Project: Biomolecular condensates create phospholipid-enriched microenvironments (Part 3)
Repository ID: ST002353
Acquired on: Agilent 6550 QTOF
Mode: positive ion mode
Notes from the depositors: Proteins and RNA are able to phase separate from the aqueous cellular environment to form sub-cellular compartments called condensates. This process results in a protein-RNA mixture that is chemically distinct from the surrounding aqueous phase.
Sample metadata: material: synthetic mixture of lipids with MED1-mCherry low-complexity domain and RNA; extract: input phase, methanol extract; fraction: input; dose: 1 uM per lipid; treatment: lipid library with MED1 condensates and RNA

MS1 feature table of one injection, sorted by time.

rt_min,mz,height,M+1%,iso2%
17.71,451.317,2.1e3,-,-
17.71,295.261,1.9e3,-,-
17.71,354.283,1.8e3,-,-
17.72,246.173,2.2e3,-,-
17.72,298.207,1.9e3,-,-
17.72,377.303,1.7e3,-,-
17.74,277.144,1.3e4,-,-
17.74,371.286,3.7e3,-,-
17.74,259.196,3.3e3,-,-
17.74,280.206,3.2e3,-,-
17.74,195.066,2.8e3,-,-
17.76,133.097,1.8e4,-,-
17.76,287.231,3.6e3,-,-
17.76,297.208,2.7e3,-,-
17.76,328.256,2.5e3,-,-
17.76,357.312,2.4e3,-,-
17.76,211.170,1.7e3,-,-
17.77,718.082,3.5e3,-,-
17.79,254.146,2.1e3,-,-
17.79,322.294,1.9e3,-,-
17.81,299.256,3.7e3,-,-
17.81,398.164,3.0e3,-,-
17.81,366.096,2.3e3,-,-
17.81,208.133,2.0e3,-,-
17.82,147.113,3.5e4,-,-
17.82,305.249,3.4e3,-,-
17.82,365.261,3.2e3,-,-
17.82,199.134,2.7e3,-,-
17.82,148.982,2.5e3,-,-
17.82,257.075,2.2e3,-,-
17.82,314.270,2.1e3,-,-
17.84,62.981,8.5e3,-,-
17.84,463.029,5.5e3,-,-
17.84,341.270,4.7e3,-,-
17.84,341.020,3.7e3,-,-
17.84,243.937,3.2e3,-,-
17.84,397.268,1.8e3,-,-
17.86,323.218,4.0e3,-,-
17.86,278.149,2.9e3,-,-
17.86,354.283,2.0e3,-,-
17.87,153.063,6.3e3,-,-
17.87,148.116,3.4e3,-,-
17.87,217.110,3.3e3,-,-
17.87,208.170,3.2e3,-,-
17.87,740.063,3.1e3,-,-
17.87,185.117,2.4e3,-,-
17.87,303.269,2.4e3,-,-
17.87,401.209,2.1e3,-,-
17.89,212.175,2.0e3,-,-
17.91,144.985,5.7e3,-,-
17.91,323.257,3.3e3,-,-
17.91,288.158,3.3e3,-,-
17.91,175.111,2.3e3,-,-
17.91,430.189,2.3e3,-,-
17.91,361.022,2.0e3,-,-
17.92,339.250,2.3e3,-,-
17.92,127.075,2.3e3,-,-
17.92,353.169,2.2e3,-,-
17.92,371.194,2.0e3,-,-
17.94,366.997,7.5e3,-,-
17.94,455.062,4.7e3,-,-
17.94,753.078,3.3e3,-,-
17.94,65.018,2.9e3,-,-
17.94,155.107,2.2e3,-,-
17.96,761.044,7.4e3,30,-
17.96,437.152,6.6e3,-,-
17.96,576.973,4.0e3,-,-
17.96,323.007,3.7e3,-,-
17.96,404.011,2.9e3,-,-
17.96,331.260,2.1e3,-,-
17.96,215.164,2.1e3,-,-
17.96,1031.152,2.0e3,-,-
17.97,284.993,1.6e4,-,-
17.97,187.999,1.5e4,-,-
17.97,360.046,1.4e4,-,-
17.97,369.167,8.8e3,-,-
17.97,289.106,3.8e3,-,-
17.97,382.942,2.2e3,-,-
17.99,433.005,1.5e4,-,-
17.99,501.006,6.4e3,-,-
17.99,259.016,5.7e3,-,-
17.99,222.962,3.6e3,-,-
17.99,254.983,3.2e3,-,-
17.99,207.136,2.5e3,-,-
17.99,257.076,2.1e3,-,-
17.99,386.968,1.9e3,-,-
18.00,270.002,1.7e4,24,-
18.00,313.236,1.4e4,-,-
18.00,479.024,7.3e3,-,-
18.00,313.064,6.5e3,-,-
18.00,731.096,4.6e3,-,-
18.00,352.005,4.1e3,-,-
18.00,148.998,3.2e3,-,-
18.00,141.065,3.2e3,-,-
18.00,567.015,2.8e3,-,-
18.00,205.046,2.3e3,-,-
18.00,583.010,1.7e3,-,-
18.02,241.004,2.1e4,-,-
18.02,128.953,9.8e3,-,-
18.02,783.026,6.4e3,-,-
18.02,449.000,6.0e3,-,-
18.02,696.101,4.4e3,-,-
18.02,355.293,4.3e3,-,-
18.02,365.265,2.3e3,-,-
18.02,327.291,2.3e3,-,-
18.02,344.224,2.1e3,-,-
18.02,636.940,2.0e3,-,-
18.02,300.988,2.0e3,-,-
18.04,515.008,4.9e3,-,-
18.04,463.168,3.8e3,-,-
18.04,531.003,2.9e3,-,-
18.04,228.985,2.3e3,-,-
18.04,232.064,2.3e3,-,-
18.05,477.045,7.4e3,-,-
18.05,285.108,3.2e3,-,-
18.05,775.060,3.1e3,-,-
18.05,106.996,2.4e3,-,-
18.05,182.080,2.3e3,-,-
18.05,259.161,2.2e3,-,-
18.05,123.081,2.1e3,-,-
18.07,717.080,1.3e4,-,-
18.07,457.042,5.7e3,-,-
18.07,88.978,5.6e3,-,-
18.07,479.163,2.7e3,-,-
18.07,345.200,2.5e3,-,-
18.07,256.193,2.3e3,-,-
18.09,241.179,4.5e3,-,-
18.09,305.248,4.4e3,-,-
18.09,471.057,3.6e3,-,-
18.09,202.991,3.5e3,-,-
18.09,292.960,3.3e3,-,-
18.09,226.189,2.8e3,-,-
18.09,357.309,2.7e3,-,-
18.09,361.022,2.2e3,-,-
18.09,266.182,1.9e3,-,-
18.11,226.988,2.2e4,-,-
18.11,381.165,1.7e4,25,-
18.11,159.000,1.2e4,-,-
18.11,321.204,4.3e3,-,-
18.11,375.215,3.8e3,-,-
18.11,349.271,3.3e3,-,-
18.11,280.202,2.6e3,-,-
18.11,434.008,2.4e3,-,-
18.12,403.008,1.9e4,-,-
18.12,425.289,1.7e4,-,-
18.12,395.042,1.7e4,-,-
18.12,251.127,5.9e3,-,-
18.12,339.155,3.9e3,-,-
18.12,189.000,3.4e3,-,-
18.12,493.040,3.3e3,-,-
18.12,469.078,3.1e3,-,-
18.12,353.082,2.7e3,-,-
18.12,308.991,2.4e3,-,-
18.12,203.143,2.3e3,-,-
18.14,231.061,1.7e4,-,-
18.14,105.995,1.1e4,-,-
18.14,739.062,1.1e4,-,-
18.14,485.011,7.0e3,-,-
18.14,374.063,6.3e3,-,-
18.14,271.201,2.8e3,-,-
18.14,309.280,2.5e3,-,-
18.14,331.023,2.3e3,-,-
18.14,210.157,2.0e3,-,-
18.15,140.959,1.4e4,-,-
18.15,345.167,1.0e4,-,-
18.15,327.254,1.0e4,-,-
18.15,299.223,8.7e3,-,-
18.15,184.968,6.1e3,-,-
18.15,335.128,5.5e3,-,-
18.15,300.939,4.0e3,-,-
18.15,171.102,2.6e3,-,-
18.17,559.048,4.2e3,-,-
18.17,219.936,3.5e3,-,-
18.17,321.165,2.8e3,-,-
18.17,363.252,2.8e3,-,-
18.17,396.045,2.8e3,-,-
18.17,286.238,2.7e3,-,-
18.17,211.170,1.8e3,-,-
18.19,177.014,2.3e4,-,-
18.19,355.150,2.2e4,-,-
18.19,429.186,7.3e3,-,-
18.19,426.292,4.5e3,-,-
18.19,289.214,2.6e3,-,-
18.19,181.122,2.6e3,-,-
18.19,382.886,2.6e3,-,-
18.19,290.145,2.5e3,-,-
18.19,401.212,2.4e3,-,-
18.19,285.132,2.3e3,-,-
18.19,370.170,2.2e3,-,-
18.19,339.251,2.1e3,-,-
18.19,241.144,2.0e3,-,-
18.20,76.997,1.5e4,-,-
18.20,397.160,1.1e4,-,-
18.20,297.240,1.0e4,-,-
18.20,120.987,8.8e3,-,-
18.20,140.068,7.2e3,-,-
18.20,154.975,6.1e3,-,-
18.20,369.307,4.2e3,-,-
18.20,257.115,4.1e3,-,-
18.20,299.255,4.0e3,-,-
